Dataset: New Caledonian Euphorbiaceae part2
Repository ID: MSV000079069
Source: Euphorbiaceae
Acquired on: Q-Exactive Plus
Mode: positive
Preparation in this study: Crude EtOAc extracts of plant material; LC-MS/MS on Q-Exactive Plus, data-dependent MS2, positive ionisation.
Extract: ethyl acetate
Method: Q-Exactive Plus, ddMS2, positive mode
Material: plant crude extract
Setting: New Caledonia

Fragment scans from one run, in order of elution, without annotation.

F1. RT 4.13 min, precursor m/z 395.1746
98.0967/999
311.1166/527
182.1537/172
312.1188/63
99.1001/39
57.0704/19
329.1924/15
395.1744/15
294.0879/11
96.0809/11
214.0281/10

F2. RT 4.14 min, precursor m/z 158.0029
106.9922/999
125.0026/821
128.9508/302
97.0079/246
55.9351/231
78.9975/188
115.9642/178
135.9453/150
117.9596/134
146.9612/73
74.9381/67
102.0916/54
90.9480/48
107.9506/43
153.9557/42
114.9716/42
72.9376/40
76.9334/40
88.9688/38
117.9350/31
133.9745/24
125.9609/23
73.9455/22
63.0027/21
158.0027/20
89.9403/19
92.9484/18
130.0079/17
135.9692/16
95.0495/15
70.9584/15
57.0706/15
60.9870/13
148.0182/12
105.9347/12
113.9638/11

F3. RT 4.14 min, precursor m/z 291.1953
147.0803/999
119.0854/814
81.0703/751
79.0546/456
145.1010/442
131.0855/405
97.1015/388
125.0961/378
55.0549/375
93.0701/375
107.0855/372
67.0547/365
95.0858/346
117.0697/343
91.0545/306
105.0700/288
83.0859/275
273.1844/273
133.1012/254
159.1167/224
149.0959/223
135.0800/205
249.1485/202
157.1011/198
161.0961/195
69.0703/195
121.0647/192
129.0697/185
109.1011/181
107.0491/173
291.1943/170
121.1011/160
143.0856/157
83.0494/100
123.0803/86
109.0647/84

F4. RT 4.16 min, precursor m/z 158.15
106.9922/999
125.0026/919
128.9508/361
97.0079/274
55.9351/258
78.9975/185
135.9453/173
117.9596/151
158.1538/122
146.9612/84
90.9481/63
107.9507/59
102.0916/57
76.9335/52
88.9688/50
153.9557/47
114.9717/42
72.9377/41
117.9350/31
125.9610/29
135.9694/26
73.9454/25
89.9402/25
130.0078/21
63.0027/20
60.9868/17
70.9584/16
115.9640/13
148.0183/13
113.9639/13
95.0494/13
57.0706/12
94.9437/11
105.9350/11
107.9957/11
116.9609/10

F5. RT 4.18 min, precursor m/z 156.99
125.0025/999
106.9921/879
115.9642/558
97.0079/300
74.9380/160
78.9975/160
133.9745/103
92.9485/53
126.9554/38
102.0916/36
53.9398/25
110.0713/20
113.9640/18
133.9499/17
130.0078/17
148.0183/15
72.9377/15
60.9868/15
63.0027/15
95.0494/15
114.9663/15
116.0052/14
61.0113/11
57.0706/11

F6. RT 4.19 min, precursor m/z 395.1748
98.0967/999
311.1166/473
182.1537/183
312.1194/31
99.0999/17
96.0810/17
57.0704/16
395.1720/13
79.0216/11
293.1045/11

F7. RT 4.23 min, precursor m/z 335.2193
335.2187/999
303.1923/154
64.9745/60
64.9710/20
81.0702/13
304.1939/12
79.0218/11
167.9045/9

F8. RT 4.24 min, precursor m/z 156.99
125.0025/999
106.9922/924
115.9642/611
97.0079/291
74.9380/185
78.9975/166
133.9745/105
92.9485/58
126.9554/35
102.0917/33
53.9397/21
72.9377/21
130.0080/20
113.9638/19
110.0714/19
133.9501/18
63.0028/16
114.9670/15
148.0185/14
142.0777/14
60.9868/13
116.9605/11
95.0495/11

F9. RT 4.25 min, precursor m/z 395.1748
98.0967/999
311.1165/499
182.1539/165
99.0999/52
312.1190/52
395.1712/48
96.0810/36
57.0705/29
294.0905/13
293.1064/12
85.0652/11

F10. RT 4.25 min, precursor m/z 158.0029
106.9922/999
125.0025/892
128.9507/293
97.0079/265
55.9351/231
78.9975/199
115.9642/170
135.9453/149
117.9596/131
146.9612/68
74.9380/61
90.9480/50
107.9506/50
102.0916/44
153.9556/40
88.9689/37
76.9335/36
114.9717/36
72.9377/35
117.9350/30
133.9745/26
125.9610/24
130.0079/19
73.9455/19
92.9484/19
135.9694/19
89.9402/18
63.0028/18
158.0029/18
70.9584/16
60.9869/15
148.0184/14
113.9640/14
57.0705/12
105.9351/11
95.0497/10

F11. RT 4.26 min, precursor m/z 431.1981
220.0867/999
431.1972/801
313.1443/553
237.1130/223
221.0900/89
195.0918/87
314.1460/70
313.1084/22
119.0606/18
65.9365/17
65.9395/17
238.1161/13

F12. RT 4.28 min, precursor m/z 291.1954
135.0805/999
109.0650/652
81.0703/378
119.0859/372
93.0701/310
147.0803/269
131.0853/268
95.0494/258
79.0546/248
145.1013/242
107.0856/236
67.0547/207
55.0548/205
57.0341/175
291.1943/167
97.1014/164
105.0700/160
95.0857/145
91.0545/143
117.0700/141
121.1013/138
273.1844/138
121.0647/132
161.0962/129
149.0958/128
159.1167/73
157.1006/72
55.0185/68
125.0961/63
69.0341/63
171.1163/62
249.1493/59
129.0697/59
83.0860/56
163.1111/54
123.0805/53

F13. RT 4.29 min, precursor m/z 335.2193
335.2190/999
303.1930/243
304.1958/25
262.0800/6

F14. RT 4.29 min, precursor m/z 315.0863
315.0860/999
300.0626/365
301.0663/46
64.4169/38

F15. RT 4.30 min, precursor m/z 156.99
125.0026/999
106.9922/924
115.9643/635
97.0080/290
74.9381/184
78.9975/177
133.9746/111
92.9485/57
102.0916/36
126.9555/28
113.9638/21
53.9398/21
148.0183/20
110.0715/18
72.9377/17
130.0078/16
63.0028/16
142.0777/16
114.9650/14
133.9503/14
60.9868/12
61.0113/11
131.9744/11
95.0495/10

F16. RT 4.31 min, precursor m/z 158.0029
106.9922/999
125.0026/855
128.9507/271
97.0079/260
55.9351/210
78.9975/196
115.9643/181
117.9596/147
135.9453/135
74.9381/67
146.9612/59
90.9480/43
76.9335/41
102.0916/39
88.9688/38
107.9506/37
72.9376/34
114.9717/32
153.9559/32
117.9350/29
133.9747/25
158.0025/21
63.0027/21
135.9699/20
73.9455/20
89.9402/19
130.0078/19
125.9609/18
60.9869/17
92.9485/16
113.9639/13
148.0186/12
70.9585/12
107.9955/12
116.9608/12
57.0705/10

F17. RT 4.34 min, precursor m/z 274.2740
274.2737/999
88.0761/113
105.0698/89
106.0864/86
119.0854/81
256.2635/79
79.0215/75
133.1013/67
147.1167/55
57.0705/54
195.9487/53
159.1166/40
95.0856/40
91.0546/38
93.0702/35
102.0918/23
81.0703/21
121.1014/21
145.1011/20
131.0849/20
109.1018/20
71.0857/20
70.0657/19
55.0548/17
69.0702/17
186.9370/16
67.0548/16
185.1318/15
135.9281/15
107.0856/15
105.9175/15
230.9082/14
62.0189/14
58.0657/14
151.9593/13
133.9485/13

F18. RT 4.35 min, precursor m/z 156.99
125.0025/999
106.9921/928
115.9642/746
97.0079/316
74.9380/208
78.9974/171
133.9745/120
92.9484/68
126.9553/34
102.0916/28
130.0078/24
113.9637/23
110.0715/18
72.9376/17
53.9397/17
114.9657/16
60.9867/15
148.0182/15
63.0027/14
133.9502/14
116.9606/13
61.0113/11
95.0493/11
142.0779/11
116.0050/10

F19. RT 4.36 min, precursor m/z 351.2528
147.1167/999
259.2053/947
133.1011/787
93.0702/761
119.0855/726
161.1323/722
135.1168/600
107.0857/581
105.0701/552
81.0703/546
121.1012/524
149.1323/436
95.0859/433
145.1007/342
159.1164/335
79.0547/328
91.0543/310
241.1945/302
171.1168/298
67.0547/279
175.1474/279
131.0857/275
173.1322/229
109.1012/200
185.1323/198
157.1011/189
199.1479/185
260.2082/167
117.0697/149
319.1870/144
69.0704/143
55.0548/132
163.1478/130
143.0853/78
129.0695/68
162.1356/59

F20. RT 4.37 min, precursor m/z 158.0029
106.9921/999
125.0025/891
128.9507/282
97.0079/257
55.9351/203
78.9975/187
115.9642/184
117.9596/140
135.9452/135
74.9380/73
146.9611/71
90.9481/45
76.9334/43
102.0916/41
107.9506/40
153.9556/37
88.9688/35
72.9376/33
114.9716/31
133.9745/25
158.0027/22
117.9349/21
73.9454/21
135.9696/20
64.0086/19
63.0027/19
89.9402/19
125.9609/19
130.0078/17
92.9486/17
148.0183/16
116.9608/14
60.9868/13
57.0705/11
70.9585/11
107.9955/10

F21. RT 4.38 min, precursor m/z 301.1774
240.2320/999
301.1786/571
62.0191/102
95.0863/53
93.0704/47
278.8032/46
72.0198/44
133.0448/40

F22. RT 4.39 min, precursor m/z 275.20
133.1011/999
173.1325/839
275.2001/778
119.0856/729
95.0858/721
147.1166/664
105.0700/605
159.1167/591
121.1011/488
107.0856/484
93.0702/433
157.1007/385
81.0703/383
131.0854/335
91.0548/330
145.1009/325
135.0802/296
199.1476/284
137.0956/279
257.1898/277
109.1012/232
161.1319/229
64.8951/211
171.1163/208
67.0547/199
55.0548/196
109.0648/194
79.0545/187
197.1326/179
69.0702/177
201.1266/175
71.0495/164
85.0650/164
111.0808/160
215.1790/158
83.0857/157

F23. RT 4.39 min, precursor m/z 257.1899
121.1012/999
257.1896/495
199.1479/436
173.1323/243
157.1010/213
135.0802/206
119.0856/173
145.1010/166
159.1166/164
107.0858/156
143.0855/146
239.1790/139
215.1789/130
197.1322/117
93.0702/115
213.1632/115
183.1172/114
95.0860/112
109.1013/110
171.1165/108
105.0701/103
201.1272/99
234.9507/92
197.9742/91
131.0854/84
133.1013/82
169.1009/79
122.1046/76
101.9500/72
206.9169/69
109.0648/66
149.0961/55
200.1519/53
137.0961/53
147.1165/48
81.0704/48

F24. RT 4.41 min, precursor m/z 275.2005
235.1690/999
173.1323/649
133.1011/356
159.1166/344
121.1013/314
95.0858/312
119.0858/272
93.0703/255
107.0858/246
131.0855/243
174.1361/243
105.0700/223
157.1013/221
145.1010/216
135.0805/207
275.1995/189
57.0706/173
199.1485/169
81.0703/166
111.0807/162
257.1892/133
179.1068/130
147.1166/129
71.0497/129
137.0960/128
109.1012/128
183.1166/125
67.0548/119
85.0651/115
171.1166/115
175.1116/114
201.1268/112
79.0547/111
143.0858/103
109.0650/96
69.0704/89

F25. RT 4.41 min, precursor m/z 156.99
125.0026/999
106.9922/897
115.9642/688
97.0079/283
74.9380/199
78.9975/169
133.9746/128
92.9485/62
102.0916/30
126.9554/27
142.0777/26
110.0716/22
113.9638/20
130.0079/20
53.9397/18
72.9376/17
148.0185/16
133.9505/15
60.9868/14
114.9666/14
63.0027/14
116.9604/12
144.9659/10

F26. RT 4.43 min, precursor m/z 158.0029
106.9922/999
125.0026/827
128.9508/266
97.0079/250
115.9642/192
55.9351/185
78.9975/185
117.9596/151
135.9453/134
74.9380/75
146.9612/63
76.9335/49
90.9481/43
102.0916/40
107.9506/39
153.9557/32
133.9747/31
88.9688/31
114.9718/31
72.9376/31
117.9351/26
135.9698/21
63.0027/20
125.9611/20
92.9484/20
158.0028/18
89.9402/18
73.9455/17
130.0079/16
60.9869/15
116.9608/13
94.9438/13
148.0184/13
113.9638/12
70.9584/11
105.9352/11

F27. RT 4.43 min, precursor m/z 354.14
135.0440/999
151.0753/402
304.1086/386
201.0906/384
305.1152/317
252.0777/315
283.0948/272
282.0884/267
268.0729/191
308.1028/167
295.0962/160
303.1017/152
173.0594/149
203.1064/144
231.1024/142
274.0967/135
253.0818/134
289.0847/129
335.1280/128
320.1038/121
277.1218/118
136.0465/113
188.0825/110
202.0932/106
262.0972/106
306.1205/105
309.1090/104
292.1077/102
290.0923/98
269.0753/89
149.0593/85
291.0984/84
284.0983/82
267.0652/78
177.0910/76
321.1075/74

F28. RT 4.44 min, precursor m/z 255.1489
213.1021/999
255.1491/658
92.0498/271
212.0946/158
72.0812/158
185.1070/84
214.1049/79
135.0552/55
168.0809/54
178.1104/51
176.9114/42
95.0858/38
195.0914/38
123.1169/37
81.0705/36
208.8828/34
110.0603/23
185.0844/21
186.0904/20
65.9380/18
57.0704/17
93.0575/16
65.9348/16
194.9220/15
169.0882/14
71.0860/13
107.0606/12
67.0546/12
136.0626/12
65.9296/11
113.9631/11
211.0810/11
184.0994/10
93.0701/10
145.1016/10

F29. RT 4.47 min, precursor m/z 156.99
125.0025/999
106.9922/918
115.9642/762
97.0079/312
74.9380/243
78.9975/176
133.9746/135
92.9484/71
102.0917/31
126.9555/27
130.0079/20
72.9376/19
148.0184/19
113.9640/18
53.9397/18
63.0027/16
110.0715/16
114.9659/14
133.9501/14
116.9734/12
116.9607/12
116.0050/11
60.9869/11
95.0493/11

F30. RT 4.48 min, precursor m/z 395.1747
98.0967/999
311.1167/540
182.1536/134
312.1179/63
99.1000/41
395.1731/28
85.0652/18
96.0812/17
214.0289/16
294.0896/15
57.0705/14
329.1968/12
293.1047/10

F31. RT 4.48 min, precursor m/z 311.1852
209.1168/999
237.1115/241
57.0705/122
98.0966/118
210.1204/95
153.0540/79
65.0414/48
191.1065/47
181.0495/39
111.0442/39
238.1149/15
181.1222/14
93.0702/12
81.0704/11

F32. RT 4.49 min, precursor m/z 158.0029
106.9921/999
125.0025/889
128.9507/264
97.0079/260
78.9975/203
115.9642/201
55.9351/198
117.9596/147
135.9452/140
74.9380/73
146.9611/63
76.9334/46
107.9506/44
90.9480/43
88.9688/42
102.0916/39
153.9556/38
114.9716/32
72.9377/30
117.9349/27
133.9747/27
158.0028/23
130.0079/20
92.9484/20
135.9693/19
125.9609/18
73.9455/18
63.0027/15
60.9869/14
89.9404/14
148.0184/12
70.9585/12
95.0493/12
116.9609/11
57.0705/11
113.9640/11

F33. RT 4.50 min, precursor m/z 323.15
323.1467/999
292.0963/507
293.0995/178
307.1200/144
304.1319/57
308.1225/51
134.0600/37
305.1356/19
289.1086/18
239.0576/17
254.0805/16

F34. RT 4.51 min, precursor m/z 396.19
98.0967/999
311.1168/381
396.1859/313
182.1534/152
99.1002/86
312.1203/67
380.1602/23
159.0416/22
160.0473/20
161.1308/19
329.0561/19
57.0706/19
381.1627/18
230.7613/17
69.9218/17
148.0787/16

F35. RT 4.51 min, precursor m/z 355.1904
151.0753/999
340.1666/298
177.0909/204
165.0909/159
163.0752/137
136.0519/86
147.0804/75
191.1066/67
137.0598/60
152.0785/56
341.1700/48
189.0909/41
203.1065/38
150.0675/31
309.1482/29
176.0832/28
217.1221/27
145.0651/24
135.0806/23
178.0962/22
131.0494/20
133.0651/20
164.0824/19
121.0649/18
162.0673/16
179.1064/15
175.0755/15
161.0962/13
160.0883/13
149.0595/11
355.1896/11
325.1436/10
188.0826/10
146.0729/10
201.0905/10

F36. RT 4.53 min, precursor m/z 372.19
151.0754/999
152.0832/274
137.0598/130
121.0650/113
177.0910/111
340.1669/69
165.0910/58
136.0520/47
203.1066/46
163.0754/46
189.0911/37
147.0804/29
191.1067/28
109.0651/19
217.1223/17
164.0832/16
188.0833/15
153.0867/13
150.0677/12
138.0685/12
179.1066/11
176.0834/11

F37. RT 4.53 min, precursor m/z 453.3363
201.1637/999
189.1638/790
119.0857/700
107.0858/594
121.1013/555
187.1481/554
133.1013/536
159.1167/523
95.0859/492
109.1015/392
215.1793/388
145.1012/369
161.1323/334
175.1481/327
213.1636/307
105.0702/305
135.1169/299
173.1326/287
219.1744/285
147.1169/273
81.0703/272
93.0702/208
199.1475/195
123.1170/185
177.1638/182
163.1477/164
149.1326/164
191.1797/157
203.1791/156
191.1430/144
241.1950/136
131.0859/135
217.1586/132
83.0498/128
217.1938/125
407.3312/122

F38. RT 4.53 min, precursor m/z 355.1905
151.0753/999
340.1668/260
177.0909/210
165.0911/155
163.0753/143
152.0787/143
341.1702/103
136.0519/93
147.0805/75
191.1067/66
137.0601/58
189.0908/44
178.0946/39
203.1067/35
150.0676/30
166.0942/25
145.0649/25
164.0805/24
176.0830/24
309.1487/24
135.0806/23
131.0493/23
161.0963/21
121.0650/21
217.1220/21
133.0650/20
175.0754/18
162.0674/15
179.1070/15
192.1101/14
160.0880/13
188.0831/13
148.0834/12
149.0597/11
146.0732/11

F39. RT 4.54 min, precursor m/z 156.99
125.0026/999
106.9922/919
115.9643/662
97.0080/325
74.9381/213
78.9975/168
133.9746/124
92.9485/62
102.0917/32
126.9553/25
130.0081/21
110.0715/20
53.9398/18
148.0182/17
63.0028/17
113.9639/17
72.9377/16
142.0778/15
133.9501/13
60.9868/13
116.9606/12
116.9732/11

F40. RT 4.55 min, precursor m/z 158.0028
106.9922/999
125.0026/858
97.0079/254
128.9508/248
115.9642/203
78.9975/195
55.9351/177
117.9597/157
135.9454/126
74.9380/80
146.9612/55
76.9335/51
102.0917/45
107.9506/41
90.9481/38
153.9557/34
133.9745/33
88.9689/32
72.9376/28
114.9718/27
117.9350/25
158.0026/23
63.0028/20
135.9697/20
130.0077/19
92.9486/19
73.9455/18
125.9610/17
89.9400/17
60.9870/14
94.9438/14
116.9618/13
95.0495/13
148.0182/12
113.9636/12
57.0706/11
